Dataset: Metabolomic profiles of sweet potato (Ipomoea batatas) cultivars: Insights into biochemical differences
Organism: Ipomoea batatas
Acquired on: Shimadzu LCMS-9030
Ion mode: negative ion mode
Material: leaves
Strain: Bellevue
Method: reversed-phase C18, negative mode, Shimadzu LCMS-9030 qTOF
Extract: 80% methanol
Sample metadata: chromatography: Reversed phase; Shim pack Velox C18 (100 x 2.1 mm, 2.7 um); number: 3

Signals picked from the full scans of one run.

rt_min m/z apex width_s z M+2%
7.17 587.346 1.1e3 6 - -
7.17 908.460 9.6e2 5 - -
7.18 522.275 9.1e2 8 - -
7.18 375.186 2.0e3 5 - -
7.18 275.169 1.5e3 9 - -
7.18 569.275 1.0e3 8 - -
7.18 579.152 3.2e3 1 - -
7.18 580.110 1.5e3 1 - -
7.18 595.417 1.4e3 2 - -
7.18 513.322 9.2e2 5 - -
7.19 637.241 1.9e3 8 - -
7.19 580.046 1.0e3 1 2 -
7.19 312.172 3.3e3 14 - -
7.20 595.672 1.1e3 1 - -
7.20 869.376 2.8e3 11 - -
7.21 595.542 1.4e3 2 - -
7.21 595.814 1.2e3 3 - -
7.21 581.039 1.1e3 9 - -
7.21 579.518 9.8e2 6 - -
7.21 595.145 2.1e3 3 - -
7.21 580.841 1.6e3 2 - -
7.21 579.613 1.4e3 2 3 -
7.21 595.553 2.2e3 2 - -
7.21 596.414 2.1e3 7 - -
7.21 596.209 1.2e3 1 - -
7.21 679.212 1.0e3 6 - -
7.22 580.167 3.2e3 6 - -
7.22 596.907 1.2e3 2 - -
7.22 580.430 3.7e3 5 - -
7.22 580.888 1.8e3 2 - -
7.22 579.886 1.7e3 2 - -
7.22 271.228 1.6e3 5 - -
7.22 580.954 1.2e3 5 2 -
7.22 478.295 1.0e3 5 - -
7.23 579.692 1.4e3 3 - -
7.23 579.927 1.4e3 1 - -
7.23 596.161 1.2e3 2 - -
7.23 580.924 1.5e3 5 - -
7.23 719.204 1.1e3 7 1 -
7.23 597.409 9.3e2 9 - -
7.24 596.446 3.5e3 4 2 -
7.24 695.216 2.5e3 5 1 35
7.24 579.838 2.0e3 3 - -
7.24 870.379 1.4e3 8 - -
7.24 580.752 1.3e3 4 - -
7.24 735.211 9.9e2 4 - -
7.24 596.046 1.3e3 2 - -
7.24 580.202 1.9e3 4 - -
7.24 579.781 1.2e3 2 - -
7.24 595.941 1.1e3 4 - -
7.24 596.567 1.0e3 2 3 -
7.24 681.211 9.7e2 5 - -
7.24 579.825 9.6e2 2 - -
7.25 595.882 1.9e3 1 - -
7.25 580.060 1.6e3 4 - -
7.25 597.036 1.0e3 7 - -
7.25 596.002 1.7e3 1 - -
7.25 595.614 1.3e3 4 - -
7.25 598.299 2.7e3 8 - -
7.25 596.834 1.0e3 5 - -
7.26 579.730 1.2e3 3 2 -
7.26 733.219 9.6e2 6 - -
7.26 579.550 2.3e3 2 - -
7.26 596.149 1.5e3 1 - -
7.26 581.410 1.5e3 8 - -
7.26 581.146 1.2e3 9 - -
7.27 595.153 3.0e3 4 - -
7.27 595.962 1.2e3 3 - -
7.27 596.215 1.2e3 1 3 -
7.27 596.744 1.2e3 6 - -
7.27 597.070 9.2e2 4 - -
7.27 715.259 2.6e3 10 1 -
7.27 596.073 1.4e3 3 - -
7.27 579.933 1.2e3 1 - -
7.28 580.003 2.0e3 3 - -
7.28 595.847 1.1e3 2 3 -
7.28 132.923 1.1e3 8 - -
7.28 580.669 9.4e2 2 - -
7.28 580.396 2.0e3 7 - -
7.28 596.986 1.2e3 1 - -
7.28 613.269 1.1e3 5 - -
7.28 596.867 9.4e2 7 - -
7.28 434.184 1.4e3 6 2 -
7.28 580.013 1.4e3 3 - -
7.28 581.432 1.3e3 5 - -
7.28 579.751 9.8e2 2 - -
7.28 805.206 9.5e2 3 - -
7.29 579.079 1.7e3 2 - -
7.29 719.260 1.1e3 5 1 -
7.29 799.253 9.6e2 6 - -
7.29 397.227 3.4e3 9 1 -
7.29 597.101 1.4e3 6 - -
7.29 493.136 1.4e3 5 - -
7.29 905.476 1.2e3 6 - -
7.29 579.830 1.1e3 1 - -
7.29 596.097 1.1e3 4 - -
7.29 581.962 1.0e3 6 - -
7.29 731.266 2.0e3 7 - -
7.29 553.316 1.5e3 4 - -
7.29 580.040 1.3e3 3 - -
7.29 579.953 1.0e3 2 - -
7.29 248.960 9.1e2 6 - -
7.30 425.270 1.5e3 5 1 -
7.30 580.585 1.0e3 1 - -
7.30 427.145 2.0e3 6 - -
7.30 596.021 1.4e3 1 - -
7.30 313.167 1.4e3 13 - -
7.30 581.443 1.4e3 2 - -
7.30 951.480 1.4e3 4 1 60
7.30 375.148 1.2e3 5 - -
7.31 657.369 2.8e3 5 1 47
7.31 397.119 2.0e3 6 - -
7.31 464.152 1.6e3 5 - -
7.31 579.732 1.4e3 2 - -
7.31 112.985 1.1e3 5 - -
7.31 463.248 2.1e3 7 - -
7.31 595.199 1.7e3 3 - -
7.31 406.146 1.6e3 8 1 -
7.31 580.519 1.5e3 3 1 -
7.31 580.780 1.0e3 10 - -
7.31 576.332 9.4e2 8 - -
7.31 379.149 2.5e3 5 - -
7.31 580.194 1.6e3 3 - -
7.31 579.580 1.4e3 3 - -
7.31 596.129 1.2e3 2 - -
7.31 581.010 1.2e3 4 - -
7.31 783.247 1.1e3 10 - -
7.31 579.868 1.0e3 3 - -
7.31 265.148 1.0e3 7 - -
7.32 653.257 1.3e3 8 - -
7.32 426.152 1.2e3 5 - -
7.32 100.933 2.8e3 8 - -
7.32 567.286 2.3e3 9 1 -
7.32 583.289 1.7e3 11 - -
7.32 579.797 1.7e3 2 - -
7.32 580.870 1.6e3 7 - -
7.32 533.290 1.2e3 7 1 -
7.32 580.808 1.2e3 9 - -
7.32 580.575 1.0e3 3 - -
7.32 579.950 9.9e2 1 - -
7.32 596.980 9.5e2 4 - -
7.32 566.348 3.7e3 6 1 -
7.32 398.115 2.3e3 7 1 -
7.32 580.464 1.9e3 2 1 -
7.32 580.206 1.7e3 2 - -
7.32 579.837 1.4e3 1 - -
7.33 596.427 1.8e3 2 - -
7.33 579.978 1.4e3 2 - -
7.33 441.253 2.4e3 6 1 -
7.33 581.432 1.9e3 2 - -
7.33 579.995 1.3e3 2 - -
7.33 579.095 2.4e3 2 - -
7.33 579.707 1.5e3 1 - -
7.33 580.981 1.3e3 3 - -
7.33 535.387 1.2e3 7 - -
7.33 579.808 1.1e3 3 - -
7.33 579.933 1.0e3 2 - -
7.34 130.944 1.9e3 7 - -
7.34 580.141 3.1e3 7 - -
7.34 580.720 1.6e3 8 - -
7.34 581.074 1.6e3 3 - -
7.34 580.226 1.6e3 2 - -
7.34 580.088 1.3e3 1 - -
7.34 581.175 1.3e3 2 - -
7.34 144.923 1.1e3 7 - -
7.34 595.808 1.1e3 4 - -
7.34 869.523 9.6e2 5 - -
7.35 877.405 2.9e3 16 1 -
7.35 822.539 1.4e3 5 - -
7.35 580.043 1.2e3 2 - -
7.35 395.221 1.0e3 9 - -
7.35 323.190 9.4e2 3 - -
7.35 977.536 9.4e2 3 - -
7.35 596.437 1.5e3 3 - -
7.35 506.326 1.3e3 5 - -
7.35 477.390 1.1e3 3 - -
7.35 445.386 3.0e3 1 - -
7.35 501.224 1.8e3 4 - -
7.35 475.263 1.5e3 4 - -
7.35 579.401 9.2e2 7 - -
7.36 579.664 1.2e3 4 - -
7.36 446.203 1.0e3 1 - -
7.36 544.267 3.8e3 4 - -
7.36 134.894 2.3e3 7 - -
7.36 596.417 1.9e3 7 - -
7.36 580.108 1.2e3 2 - -
7.37 579.431 3.7e3 14 - -
7.37 581.113 1.5e3 1 - -
7.37 580.129 1.2e3 4 - -
7.37 595.175 2.8e3 2 1 32
7.37 503.196 1.4e3 8 - -
7.37 545.274 2.0e3 10 - -
7.37 595.411 1.9e3 2 - -
7.37 596.236 1.2e3 1 - -
7.37 515.230 1.2e3 6 - -
7.38 445.155 1.7e3 2 - -
7.38 596.468 1.0e3 1 - -
7.38 599.171 1.6e3 7 - -
7.38 476.779 1.1e3 2 - -
7.38 649.200 9.6e2 5 - -
